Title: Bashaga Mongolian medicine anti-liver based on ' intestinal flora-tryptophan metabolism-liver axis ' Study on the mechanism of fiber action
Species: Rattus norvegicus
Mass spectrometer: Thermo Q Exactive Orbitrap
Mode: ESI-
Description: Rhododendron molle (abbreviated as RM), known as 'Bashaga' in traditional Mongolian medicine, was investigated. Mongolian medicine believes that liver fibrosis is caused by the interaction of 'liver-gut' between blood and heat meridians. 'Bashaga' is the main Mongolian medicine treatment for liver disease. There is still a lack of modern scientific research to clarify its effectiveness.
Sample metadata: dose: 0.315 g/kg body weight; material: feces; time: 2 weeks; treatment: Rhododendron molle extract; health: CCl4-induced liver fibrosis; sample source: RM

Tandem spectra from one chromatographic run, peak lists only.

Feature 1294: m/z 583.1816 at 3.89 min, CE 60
Product m/z	rel_int
61.9868	100
96.9585	99
79.9557	28
80.9638	28
227.0707	26
59.0122	21
255.0664	18
256.0725	18
143.9061	17
135.0441	17
213.0546	16
142.1481	13
256.0438	12

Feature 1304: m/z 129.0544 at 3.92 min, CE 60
Product m/z	rel_int
92.3404	100
114.6123	72
90.1438	67
61.9866	62
52.3720	57
86.7252	55
70.1290	54
82.5274	50
65.1863	49
61.6909	49

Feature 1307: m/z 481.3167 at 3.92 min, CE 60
Product m/z	rel_int
61.9869	100
79.9557	35
80.9635	28
96.9590	25
78.9573	14
57.0330	11
394.4718	9
354.4202	8
350.6866	8

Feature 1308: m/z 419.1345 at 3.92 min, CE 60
Product m/z	rel_int
108.0202	100
96.9586	95
121.0281	87
162.0308	82
80.9635	70
79.9556	70
61.9868	60
123.0070	34
149.0230	31
59.0124	31
109.0280	26
93.0329	23
150.0318	20
147.0326	16
123.0443	15
98.9540	15
95.0123	14
136.0737	14
193.9424	14
112.1198	14
70.0529	12
66.8865	12

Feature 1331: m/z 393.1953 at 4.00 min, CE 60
Product m/z	rel_int
79.9558	100
80.9637	9
57.0329	4
61.9868	2
96.9585	2
335.0515	1
82.9592	1

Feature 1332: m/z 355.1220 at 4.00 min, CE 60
Product m/z	rel_int
79.9559	100
80.9638	6

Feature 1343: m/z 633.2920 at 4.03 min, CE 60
Product m/z	rel_int
61.9869	100
79.9557	13
307.3749	13
152.1563	11
120.0795	10
80.9636	10
58.9905	8
55.8922	7

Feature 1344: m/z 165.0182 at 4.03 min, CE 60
Product m/z	rel_int
61.9867	100
92.3419	68
52.2619	52
74.8464	50
72.0369	45
56.2128	44
51.4322	35

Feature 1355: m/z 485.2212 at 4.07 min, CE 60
Product m/z	rel_int
79.9559	100
61.9869	19
80.9637	19
96.9587	17
464.9672	2
338.7481	2

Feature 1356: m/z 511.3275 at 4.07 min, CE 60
Product m/z	rel_int
61.9868	100
79.9558	78
80.9637	56
369.7186	20
323.9340	19
96.9587	18
185.2392	18
87.9237	17
272.8497	17
354.1445	16
160.1869	16
71.0896	16
129.9072	15
55.0091	13

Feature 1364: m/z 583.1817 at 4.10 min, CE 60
Product m/z	rel_int
61.9868	100
96.9586	48
79.9557	35
59.0122	34
135.0441	17
267.0637	9
80.9636	9
268.0751	9
379.6529	8
251.0706	8
293.0962	8
386.7284	8

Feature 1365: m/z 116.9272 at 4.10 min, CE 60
Product m/z	rel_int
99.9243	100
116.9272	15
100.9242	10

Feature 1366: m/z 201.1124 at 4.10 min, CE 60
Product m/z	rel_int
92.3425	100
139.1114	47
57.0330	25
92.8483	19
68.5345	18
90.8504	18
69.5872	18
130.8519	17
90.5771	17
90.4494	17
54.7808	17

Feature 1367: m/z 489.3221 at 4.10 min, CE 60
Product m/z	rel_int
96.9585	100
61.9868	97
79.9556	49
80.9636	23
85.1052	21
119.1067	21

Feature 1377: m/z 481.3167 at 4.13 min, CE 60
Product m/z	rel_int
61.9868	100
79.9558	35
96.9584	12
80.9637	10
69.0328	7
337.8583	6
172.1164	6
149.0071	6
57.0331	6

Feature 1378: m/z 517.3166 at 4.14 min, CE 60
Product m/z	rel_int
96.9585	100
61.9869	99
455.3172	24
79.9557	23
50.0027	12

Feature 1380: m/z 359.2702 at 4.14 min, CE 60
Product m/z	rel_int
95.0487	100
93.0331	46
79.9559	29
320.3162	21
116.8866	19

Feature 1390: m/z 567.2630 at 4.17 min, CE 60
Product m/z	rel_int
96.9587	100
79.9559	50
61.9869	31
95.9507	18
80.9635	15
83.0486	4
289.9876	3
257.3000	3

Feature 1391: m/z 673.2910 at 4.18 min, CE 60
Product m/z	rel_int
80.9636	100
79.9559	43
61.9868	9
173.9237	6
521.0372	5
593.0186	5
485.8181	5
589.1553	5
474.4806	5
592.7795	5
255.0253	4
101.1058	3

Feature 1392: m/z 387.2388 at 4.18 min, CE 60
Product m/z	rel_int
79.9559	100
80.9637	32
96.9585	30
212.1786	21
57.0330	19
209.0944	19
94.8762	17

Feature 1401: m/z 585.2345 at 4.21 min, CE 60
Product m/z	rel_int
61.9868	100
96.9587	93
80.9637	37
79.9558	20
580.9819	13
137.9147	12
507.3724	12
118.8674	11
251.1578	10
173.9403	10
57.0553	9

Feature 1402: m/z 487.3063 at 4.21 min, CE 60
Product m/z	rel_int
96.9586	100
61.9869	85
79.9559	13
80.9639	12
247.8257	9
432.9579	8
382.3708	8
322.3653	7
77.1090	7

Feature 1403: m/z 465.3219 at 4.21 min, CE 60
Product m/z	rel_int
61.9868	100
96.9586	26
79.9557	24
80.9635	17
200.9395	13
270.8119	13
145.1094	13
58.0718	12
204.9501	12
137.0495	11
135.0244	11

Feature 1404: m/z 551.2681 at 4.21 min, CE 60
Product m/z	rel_int
79.9559	100
96.9585	83
61.9868	55
80.9635	19
95.9508	16
521.0567	13
179.2112	11
385.3709	11
55.0781	10
287.7096	10
110.9025	9

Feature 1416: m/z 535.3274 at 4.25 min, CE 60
Product m/z	rel_int
61.9867	100
79.9557	41
341.8870	25
79.0342	21

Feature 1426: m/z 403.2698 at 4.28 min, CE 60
Product m/z	rel_int
59.0123	100
57.0330	48
96.9587	42
79.9558	35
217.8470	25
61.9868	22
196.0232	20
78.9576	20

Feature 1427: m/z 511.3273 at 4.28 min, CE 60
Product m/z	rel_int
80.9636	100
79.9556	76
61.9869	29
478.4000	19
96.9589	18
278.9766	17
87.9869	15
204.9648	14

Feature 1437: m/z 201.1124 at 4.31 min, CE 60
Product m/z	rel_int
92.3433	100
101.1597	56
92.6572	52
63.4588	50
146.9939	45
98.3509	43
89.2379	43
108.3353	42
51.8940	41
51.5268	35

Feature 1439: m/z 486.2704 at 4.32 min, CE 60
Product m/z	rel_int
61.9869	100
96.9586	39
79.9558	31
80.9634	4
134.1511	3
209.0988	3
83.0892	2

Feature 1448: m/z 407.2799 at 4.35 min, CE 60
Product m/z	rel_int
80.9637	100
59.0124	98
79.9557	88
96.9587	75
407.2780	63
61.9868	30
69.0331	19
302.1728	13
155.9804	12
69.0539	12

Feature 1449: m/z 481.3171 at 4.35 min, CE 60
Product m/z	rel_int
79.9559	100
61.9868	87
96.9587	26
451.0583	21
224.0000	18
68.1018	15

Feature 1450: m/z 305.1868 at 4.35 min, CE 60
Product m/z	rel_int
59.0123	100
92.3427	31
79.9556	16
108.0801	11
153.7890	9
151.5470	8

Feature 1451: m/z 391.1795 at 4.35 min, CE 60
Product m/z	rel_int
80.9637	100
79.9559	43
321.7921	4
140.8907	4
71.1004	3

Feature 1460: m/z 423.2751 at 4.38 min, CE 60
Product m/z	rel_int
80.9633	100
423.2722	65
79.9557	60
95.0487	42
57.0330	41
289.9186	41
96.9589	38
294.1618	37
325.8219	36
107.0490	34
296.1948	33
106.8996	33

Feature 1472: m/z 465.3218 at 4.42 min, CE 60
Product m/z	rel_int
61.9868	100
96.9584	68
463.0002	24
78.9572	22
79.9558	21
69.0331	19
232.8109	19
139.9266	18
96.8713	17
80.9637	17
141.9762	16
149.8476	16

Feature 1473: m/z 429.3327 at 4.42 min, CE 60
Product m/z	rel_int
96.9586	100
79.9558	75
80.9637	60
369.2359	10
272.9923	9
260.2531	8

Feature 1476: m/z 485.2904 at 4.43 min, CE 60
Product m/z	rel_int
96.9587	100
79.9558	74
61.9868	54
80.9636	20
188.2214	12
346.1914	11
97.1186	11
87.9833	11
112.9160	10
121.0714	10
68.9968	9

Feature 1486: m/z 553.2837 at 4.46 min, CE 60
Product m/z	rel_int
96.9586	100
79.9558	55
95.9508	32
61.9868	26
80.9637	13
311.9413	4
292.1261	3
159.8307	3
90.9136	3
58.0047	3
287.2975	3
103.9187	3

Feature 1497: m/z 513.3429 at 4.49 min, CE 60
Product m/z	rel_int
79.9558	100
61.9868	93
96.9586	78
80.9631	22
235.7835	20
313.1371	20
54.0190	17
89.0991	17
85.0400	17

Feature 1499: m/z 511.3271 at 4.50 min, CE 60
Product m/z	rel_int
79.9558	100
96.9583	60
61.9868	57
80.9634	53
376.1735	26
121.1624	25
132.9276	23

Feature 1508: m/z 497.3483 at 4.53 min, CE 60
Product m/z	rel_int
79.9557	100
96.9587	67
456.1689	62
61.9869	55
473.2754	44

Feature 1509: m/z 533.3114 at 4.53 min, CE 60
Product m/z	rel_int
61.9868	100
80.9639	49
140.1680	47
89.9757	41

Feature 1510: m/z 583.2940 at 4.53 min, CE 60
Product m/z	rel_int
96.9587	100
79.9558	42
61.9868	21
80.9636	6
408.1878	4
408.8382	4

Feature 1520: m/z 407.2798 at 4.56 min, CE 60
Product m/z	rel_int
80.9638	100
407.2794	73
79.9558	9
342.9954	7
80.8907	6

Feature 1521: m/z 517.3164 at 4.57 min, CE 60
Product m/z	rel_int
61.9868	100
121.0277	31
96.9581	29
407.8576	23
308.7371	22
131.1596	21
99.9026	20
153.2025	18
112.0354	17

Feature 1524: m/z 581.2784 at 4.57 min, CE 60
Product m/z	rel_int
96.9586	100
79.9558	33
61.9869	14
95.9507	12
80.9636	9
572.2160	2
59.0124	2
403.0516	2
253.0972	2

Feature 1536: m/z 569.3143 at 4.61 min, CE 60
Product m/z	rel_int
96.9586	100
61.9869	19
79.9558	16
80.9636	9
83.0486	3
95.9505	2
569.3108	2
521.0578	2
111.9908	1
182.0167	1

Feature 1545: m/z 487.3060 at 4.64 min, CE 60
Product m/z	rel_int
96.9586	100
487.3047	35
79.9558	19
61.9868	12
57.0330	8
80.9638	8
107.0489	7
193.0382	5
306.7061	5
343.2350	5
399.3850	5
117.9316	5

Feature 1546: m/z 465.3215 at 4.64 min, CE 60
Product m/z	rel_int
61.9868	100
96.9585	84
79.9558	70
465.3212	61
57.0328	35
69.0330	27
78.9574	27
397.2741	26
73.0279	20
194.0907	19
188.9093	18
130.8391	17
65.0201	15

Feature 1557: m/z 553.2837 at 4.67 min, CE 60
Product m/z	rel_int
96.9586	100
79.9558	20
61.9869	15
95.9510	13
80.9637	2
103.9186	2
407.2795	2
423.2180	2
461.1973	2
221.0462	2
112.8410	2
175.1404	1
525.1663	1
159.9608	1
174.7832	1

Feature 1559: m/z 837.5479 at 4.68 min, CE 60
Product m/z	rel_int
561.0521	100
211.2080	98
530.3080	96
307.9214	82
